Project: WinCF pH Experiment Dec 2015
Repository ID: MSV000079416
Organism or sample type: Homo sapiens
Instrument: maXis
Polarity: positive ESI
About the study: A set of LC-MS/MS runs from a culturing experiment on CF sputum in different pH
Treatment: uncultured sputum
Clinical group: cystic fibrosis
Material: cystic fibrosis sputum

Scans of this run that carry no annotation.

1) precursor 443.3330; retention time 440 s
strong (>30%): 136.929 443.332
medium (5-30%): 133.087 156.134 170.032 264.266 290.275 299.678 339.225 343.312

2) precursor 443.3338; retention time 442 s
strong (>30%): 443.335
medium (5-30%): 93.072 104.111 123.117 131.081 135.122 180.954 316.770 327.214 403.224

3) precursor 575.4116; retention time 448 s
strong (>30%): 575.414
weak (<5%): 104.111 119.087 136.094 184.074 205.909 256.136 270.315 287.151 405.429

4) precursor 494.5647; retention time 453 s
strong (>30%): 494.566
medium (5-30%): 133.083 320.328 321.332 338.341
weak (<5%): 131.090 184.096 228.998 270.308 339.343

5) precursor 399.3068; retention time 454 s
strong (>30%): 399.306
medium (5-30%): 184.073 203.807 245.237 264.271 319.191 319.234 321.204 331.213 337.198

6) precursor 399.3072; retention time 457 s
strong (>30%): 399.305
medium (5-30%): 86.116 113.100 125.000 184.074 321.204 337.203 339.223
weak (<5%): 177.169 281.183

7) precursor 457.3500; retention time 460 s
strong (>30%): 457.353
medium (5-30%): 159.086 174.144 266.097 280.144 286.309 290.194 295.214 325.301 357.222

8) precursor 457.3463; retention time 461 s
strong (>30%): 457.348
medium (5-30%): 122.102 138.126 156.137 165.091 174.153 240.026 289.695 325.309 343.201

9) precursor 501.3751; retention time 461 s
strong (>30%): 501.375
medium (5-30%): 105.067 145.022 157.059 184.069 252.143 258.272 297.126 359.152 382.283

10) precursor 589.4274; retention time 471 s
strong (>30%): 589.429
medium (5-30%): 282.277 495.071 495.130
weak (<5%): 133.086 166.097 178.115 200.173 239.143 274.090

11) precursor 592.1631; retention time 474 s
strong (>30%): 495.076
medium (5-30%): 264.273 315.770 486.884 495.210 496.081 497.074 497.225 498.081 589.428

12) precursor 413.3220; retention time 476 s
strong (>30%): 413.321
medium (5-30%): 109.102 125.001 156.134 217.099 264.262 337.201
weak (<5%): 157.094 184.071 355.751

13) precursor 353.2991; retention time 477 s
strong (>30%): 184.072
medium (5-30%): 109.106 113.051 121.098 262.253 264.268 264.310 285.127 305.275 351.226

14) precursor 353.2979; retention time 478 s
strong (>30%): 184.073
medium (5-30%): 109.105 181.050 185.076 185.113 258.109 264.271 311.187 311.850 351.243

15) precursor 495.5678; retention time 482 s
strong (>30%): 322.346 323.347 340.355 495.567
medium (5-30%): 98.984 155.010 242.283 341.354 342.366 420.323

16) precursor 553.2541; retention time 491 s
strong (>30%): 553.256
medium (5-30%): 119.086 120.087 167.074 255.126 258.272 270.274 276.145 419.183 507.589

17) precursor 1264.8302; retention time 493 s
strong (>30%): 184.073 731.601 734.572 735.571
medium (5-30%): 265.141 378.279 438.147 732.556 736.579 826.228

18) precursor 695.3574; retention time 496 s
strong (>30%): 184.072
medium (5-30%): 185.077 186.079 581.243 637.302
weak (<5%): 109.100 525.178 638.304 659.291 692.559

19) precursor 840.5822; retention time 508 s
strong (>30%): 184.072
medium (5-30%): 185.079 361.266 495.582 577.514 578.523 781.516 783.531 784.585 836.593

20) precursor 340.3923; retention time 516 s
strong (>30%): 340.393
medium (5-30%): 95.085 121.103 215.083 240.254 282.314 296.154 296.325 324.147 338.372

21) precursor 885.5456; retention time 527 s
strong (>30%): 184.071 283.015 627.540
medium (5-30%): 341.308 623.488 628.542 629.552 711.996 714.534 883.537

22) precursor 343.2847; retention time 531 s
strong (>30%): 184.073 264.267
medium (5-30%): 99.047 187.108 191.181 240.225 251.156 305.240 329.220 341.262

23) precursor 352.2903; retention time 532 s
strong (>30%): 184.072 264.267
medium (5-30%): 125.000 185.076 186.082 256.262 265.271
weak (<5%): 121.103 135.123 294.316

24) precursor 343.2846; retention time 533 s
strong (>30%): 184.071 264.267
medium (5-30%): 100.012 146.022 147.115 193.035 240.235 265.267 266.258 286.308

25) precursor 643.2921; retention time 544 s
strong (>30%): 643.292
medium (5-30%): 133.103 143.085 244.174 262.310 286.323 309.195 317.050 361.254 623.345

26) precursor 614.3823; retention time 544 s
strong (>30%): 138.055 168.065 186.076 204.086 264.266 520.511
medium (5-30%): 144.067 205.093 366.140 521.509

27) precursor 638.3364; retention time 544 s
strong (>30%): 279.114 335.175 509.188 565.242 621.316
medium (5-30%): 166.096 223.049 225.116 271.206 339.296

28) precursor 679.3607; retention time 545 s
strong (>30%): 184.073
medium (5-30%): 139.057 149.017 335.175 336.177 453.123 565.237 566.250 621.304 643.303

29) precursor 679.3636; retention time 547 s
strong (>30%): 184.072 509.187
medium (5-30%): 185.073 279.109 286.308 335.170 565.241 621.325 623.321 643.294

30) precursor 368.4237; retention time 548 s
strong (>30%): 368.423
medium (5-30%): 96.082 105.069 175.088 184.073 212.123 324.327
weak (<5%): 182.095 325.328 352.807

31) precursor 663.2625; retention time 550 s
strong (>30%): 184.073 621.309
medium (5-30%): 165.097 271.214 565.244 620.560 622.321 660.264 661.510 661.573

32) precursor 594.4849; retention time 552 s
strong (>30%): 104.108 184.071 594.485
medium (5-30%): 105.110 124.089 132.105 185.073 335.090 472.349 553.370

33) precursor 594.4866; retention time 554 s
strong (>30%): 104.108
medium (5-30%): 106.112 184.070 277.207 282.277 286.316 313.273 339.285 391.356 594.493

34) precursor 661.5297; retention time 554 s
strong (>30%): 184.072 661.532
medium (5-30%): 185.076 198.081 231.169 279.104 565.237 621.307 659.260 659.511

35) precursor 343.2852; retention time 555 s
strong (>30%): 184.073 264.268
medium (5-30%): 113.055 124.997 135.117 185.075 240.235 256.267 265.270 341.403

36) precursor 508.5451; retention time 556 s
strong (>30%): 508.545
medium (5-30%): 254.281 282.314 492.552
weak (<5%): 242.280 256.265 258.279 284.294 286.304 415.135

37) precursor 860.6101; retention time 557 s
strong (>30%): 184.073 262.250 500.483 518.491
medium (5-30%): 146.980 280.262 519.496 520.494 842.603 843.597

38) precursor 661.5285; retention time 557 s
strong (>30%): 184.072
medium (5-30%): 183.997 255.234 271.203 272.210 509.187 510.192 577.274 621.314
weak (<5%): 659.262

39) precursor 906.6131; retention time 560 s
strong (>30%): 621.313 622.312
medium (5-30%): 284.292 286.309 335.174 565.253 623.328 727.515 903.638 904.701

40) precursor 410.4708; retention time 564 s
strong (>30%): 410.470
medium (5-30%): 125.099 184.073 186.223 216.921 242.280 245.126 264.270 266.282 344.212

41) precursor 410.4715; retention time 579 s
strong (>30%): 184.070 410.471
medium (5-30%): 107.083 124.999 171.006 176.065 210.216 231.117 253.104 310.357

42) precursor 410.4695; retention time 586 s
strong (>30%): 410.470
medium (5-30%): 109.104 184.072 186.213 187.219 199.162 214.252 264.270 293.301 348.188

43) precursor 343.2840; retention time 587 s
strong (>30%): 184.071 264.264 265.268
medium (5-30%): 96.088 162.111 185.073 240.235 256.261 280.103 287.107

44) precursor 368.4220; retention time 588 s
strong (>30%): 368.424
medium (5-30%): 98.062 116.106 121.103 213.108 214.131 254.139 284.292 324.322 366.376

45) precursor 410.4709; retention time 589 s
strong (>30%): 410.470
medium (5-30%): 158.192 184.072 185.082 186.236 214.252 265.274 303.233
weak (<5%): 117.066 150.139

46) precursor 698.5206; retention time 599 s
strong (>30%): 184.072 339.289
medium (5-30%): 124.998 135.116 279.267 364.258
weak (<5%): 337.276 561.521 638.457 639.453

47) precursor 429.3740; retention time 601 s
strong (>30%): 165.090
medium (5-30%): 111.119 135.080 163.109 174.134 187.113 205.124 219.134 369.228 389.327

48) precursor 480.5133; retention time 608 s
strong (>30%): 480.512
medium (5-30%): 95.089 121.098 200.970 226.224 228.225 256.265 268.300 357.068 417.166

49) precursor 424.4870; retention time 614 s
strong (>30%): 424.488
medium (5-30%): 207.092 208.121 215.261 268.134 282.314 296.327 325.107 340.350 421.388

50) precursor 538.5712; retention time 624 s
strong (>30%): 282.313 284.293 521.582 536.574
medium (5-30%): 125.072 217.158 257.290 268.301 492.547 520.580

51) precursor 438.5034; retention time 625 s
strong (>30%): 438.504
medium (5-30%): 270.320
weak (<5%): 115.113 135.115 193.113 214.253 242.283 313.271 418.939 435.211

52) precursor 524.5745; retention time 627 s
strong (>30%): 283.263 478.527 480.514 522.598 524.580
medium (5-30%): 120.969 123.115 242.292 282.316 283.319

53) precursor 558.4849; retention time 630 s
strong (>30%): 558.487
medium (5-30%): 109.100 162.099 182.090 184.069 208.132 279.179 295.145 362.380 501.452

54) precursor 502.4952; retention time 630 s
strong (>30%): 502.494
medium (5-30%): 121.097 130.156 131.083 133.103 327.153 443.384 458.403 460.364 500.461

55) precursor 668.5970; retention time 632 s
strong (>30%): 668.598
medium (5-30%): 111.123 137.128 194.131 221.152 239.238 241.161 359.292 385.290 510.566

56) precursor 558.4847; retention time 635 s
strong (>30%): 558.488
medium (5-30%): 123.080 137.139 230.172 268.326 300.194 370.379 375.357 422.339 556.541

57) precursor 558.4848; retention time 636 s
strong (>30%): 558.482
medium (5-30%): 133.103 142.055 177.105 201.108 308.297 433.242 475.330 511.443 555.571

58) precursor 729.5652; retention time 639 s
strong (>30%): 184.074 337.271 339.289
medium (5-30%): 338.273 340.289 392.291 543.492 587.538 667.494 726.559

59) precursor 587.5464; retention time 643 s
strong (>30%): 529.421 587.546
medium (5-30%): 96.068 119.088 144.078 162.102 308.294 335.279 474.311 584.446

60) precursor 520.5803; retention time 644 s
strong (>30%): 520.582
medium (5-30%): 109.104 256.262 268.303 270.146 282.316 451.281 500.493 506.559 517.465

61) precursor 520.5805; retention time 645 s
strong (>30%): 520.578
medium (5-30%): 102.058 131.044 242.278 250.253 264.271 268.305 282.310 475.386 517.471

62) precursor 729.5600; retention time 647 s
strong (>30%): 337.272 339.286
medium (5-30%): 135.117 184.071 307.293 338.273 340.290 390.273 392.289 587.542

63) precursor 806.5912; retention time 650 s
strong (>30%): 184.073
medium (5-30%): 105.073 146.981 333.342 361.275 362.276 446.354 601.510 624.502 749.526

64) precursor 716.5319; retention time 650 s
strong (>30%): 184.072
medium (5-30%): 121.101 185.077 278.294 293.285 337.270 534.521 576.519 577.508 578.526

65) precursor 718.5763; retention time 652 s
strong (>30%): 184.073
medium (5-30%): 123.122 133.101 185.075 340.293 378.280 575.510 576.514 577.514 718.582

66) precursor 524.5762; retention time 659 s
strong (>30%): 254.282 282.313 284.297 522.558 522.593 524.577
medium (5-30%): 250.249 256.261 268.299 464.508

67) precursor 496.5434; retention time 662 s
strong (>30%): 494.564 496.542
medium (5-30%): 198.218 228.285 254.286 263.171 268.303 280.283 286.313 478.540

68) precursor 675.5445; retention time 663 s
strong (>30%): 184.072
medium (5-30%): 166.059 185.074 185.155 262.269 264.271 265.274 282.274 285.291 313.267

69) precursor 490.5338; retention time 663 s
strong (>30%): 490.535
medium (5-30%): 108.044 158.969 161.129 193.190 203.090 240.261 256.264 487.411 488.459

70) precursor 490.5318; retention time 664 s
strong (>30%): 490.535
medium (5-30%): 167.097 191.035 307.167 323.138 399.308 432.423 487.452 488.417 488.471

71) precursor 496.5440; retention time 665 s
strong (>30%): 494.564 496.541
medium (5-30%): 151.108 166.089 231.976 242.242 242.283 254.281 442.803 448.332

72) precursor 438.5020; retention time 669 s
strong (>30%): 438.504
medium (5-30%): 120.053 172.068 172.112 193.127 294.146 305.247 329.235 392.302 436.339

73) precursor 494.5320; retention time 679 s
strong (>30%): 268.298 494.530
medium (5-30%): 107.087 125.086 227.104 270.310 272.298 478.535 492.484 492.529

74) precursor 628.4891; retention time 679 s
strong (>30%): 560.499
medium (5-30%): 264.269 284.269 479.253 560.431 560.576 561.509 562.505 571.476 626.525

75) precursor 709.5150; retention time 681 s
strong (>30%): 184.074 551.330 552.329 607.388 608.399 663.458 664.458
medium (5-30%): 607.449 641.487 665.455

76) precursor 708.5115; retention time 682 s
strong (>30%): 184.073 551.328 607.389 608.394 663.450 664.459
medium (5-30%): 185.075 496.268 552.333 639.498

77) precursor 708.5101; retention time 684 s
strong (>30%): 184.073 607.390 663.458
medium (5-30%): 153.163 185.077 337.268 551.329 608.395 664.466 667.229

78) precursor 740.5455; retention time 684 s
strong (>30%): 184.072
medium (5-30%): 146.981 164.008 186.077 601.519 602.525 603.532 681.487 683.505 684.516

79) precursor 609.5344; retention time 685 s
strong (>30%): 609.534
medium (5-30%): 111.084 193.050 254.280 284.294 312.297 331.219 384.237 606.642 607.434

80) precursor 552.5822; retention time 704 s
strong (>30%): 250.247 264.268 492.550 550.616
medium (5-30%): 135.115 265.271 265.828 270.280 278.280 311.294

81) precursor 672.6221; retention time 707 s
strong (>30%): 184.073 672.623
medium (5-30%): 104.111 177.065 178.114 186.046 216.912 245.234 417.324 511.383

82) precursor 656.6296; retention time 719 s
strong (>30%): 656.631
medium (5-30%): 124.088 166.100 283.264 285.268 297.278 493.541 589.486 653.553 654.550

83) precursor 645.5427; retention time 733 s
strong (>30%): 645.541
medium (5-30%): 119.085 286.316 339.285 341.300 377.266 455.500 597.512 643.511 643.668

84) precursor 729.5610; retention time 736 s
strong (>30%): 184.072 337.272 338.276 339.287 340.290 392.291
medium (5-30%): 362.274 364.281 587.544 588.544

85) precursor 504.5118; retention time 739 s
strong (>30%): 504.514
medium (5-30%): 109.100 109.127 122.071 173.125 259.103 274.140 447.458 501.442 501.529

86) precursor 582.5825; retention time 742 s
strong (>30%): 95.089 283.314 286.308 298.309 311.295 312.297 521.578 522.595 579.497 582.581

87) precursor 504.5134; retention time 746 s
strong (>30%): 504.515
medium (5-30%): 107.085 111.090 124.084 133.100 292.229 325.300 380.218 501.528 502.538

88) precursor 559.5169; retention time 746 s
strong (>30%): 559.513
medium (5-30%): 124.081 282.270 287.306 299.309 307.317 308.294 347.250 459.433 556.576

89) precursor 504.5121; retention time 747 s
strong (>30%): 504.512
medium (5-30%): 110.097 124.089 132.100 194.125 273.137 437.227 501.520 502.397 502.519

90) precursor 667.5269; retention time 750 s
strong (>30%): 667.526
medium (5-30%): 95.089 184.069 190.089 204.190 251.251 270.309 367.107 511.560 624.547

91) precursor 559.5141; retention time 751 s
strong (>30%): 557.444 559.514
medium (5-30%): 168.119 197.072 243.143 284.298 308.307 362.376 499.439 556.594

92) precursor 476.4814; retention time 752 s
strong (>30%): 476.479
medium (5-30%): 123.115 190.146 206.906 223.050 256.304 337.276 429.369 430.367 447.235

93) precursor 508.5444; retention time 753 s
strong (>30%): 508.542
medium (5-30%): 109.100 254.281 256.261 282.317 286.304 464.516 492.548 493.545 506.567

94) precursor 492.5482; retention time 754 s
strong (>30%): 97.086 284.295 492.551
medium (5-30%): 124.090 170.055 226.269 270.317 327.225 410.724 490.492

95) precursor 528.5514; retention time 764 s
strong (>30%): 283.316 525.585 526.580 528.552
medium (5-30%): 97.029 183.062 206.132 282.311 485.578 508.560

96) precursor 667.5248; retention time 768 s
strong (>30%): 283.263 297.279 311.293 667.528
medium (5-30%): 132.102 259.276 312.300 370.340 494.595 510.557

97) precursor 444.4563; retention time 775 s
strong (>30%): 444.454
medium (5-30%): 148.083 202.082 229.082 277.203 311.292 325.143 387.344 442.288 442.401

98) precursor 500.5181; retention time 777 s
strong (>30%): 497.551 500.522
medium (5-30%): 107.054 117.070 164.008 177.129 254.281 337.271 480.546 498.553

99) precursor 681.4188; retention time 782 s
strong (>30%): 681.419
medium (5-30%): 147.119 189.166 190.166 325.071 381.136 383.135 401.222 457.163 663.491

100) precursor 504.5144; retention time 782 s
strong (>30%): 504.511
medium (5-30%): 109.100 149.128 164.008 250.996 256.260 257.108 422.359 501.522 502.525

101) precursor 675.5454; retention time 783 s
strong (>30%): 184.073
medium (5-30%): 124.085 134.086 166.100 185.079 521.609 672.585 672.627 673.538 673.649

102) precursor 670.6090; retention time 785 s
strong (>30%): 670.608
medium (5-30%): 163.095 166.097 264.264 283.261 312.303 313.287 668.410 668.619 668.663

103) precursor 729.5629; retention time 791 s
strong (>30%): 184.072 337.272 339.288
medium (5-30%): 338.274 340.290 362.277 392.291 543.494 666.482 667.487

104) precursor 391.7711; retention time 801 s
strong (>30%): 104.107 184.072 264.269 319.189 337.204 339.216 361.248 370.248 371.264 371.764

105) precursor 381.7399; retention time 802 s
strong (>30%): 343.192 361.205
medium (5-30%): 159.056 161.966 197.981 295.193 313.201 341.381 344.200 345.198

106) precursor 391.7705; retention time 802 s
strong (>30%): 184.071 261.149 264.263 319.191 337.202 339.220 358.264 361.253 362.260 370.253

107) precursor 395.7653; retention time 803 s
strong (>30%): 184.075 343.187 348.241 357.249 357.748
medium (5-30%): 317.182 319.199 331.212 363.262 366.256

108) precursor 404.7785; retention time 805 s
strong (>30%): 184.070 313.203 314.211 319.192 321.219 331.213 337.204 343.187 359.239 366.253

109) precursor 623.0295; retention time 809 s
strong (>30%): 155.080 181.104 270.182 398.841 414.798 420.804 540.014 623.036
medium (5-30%): 129.103 131.069
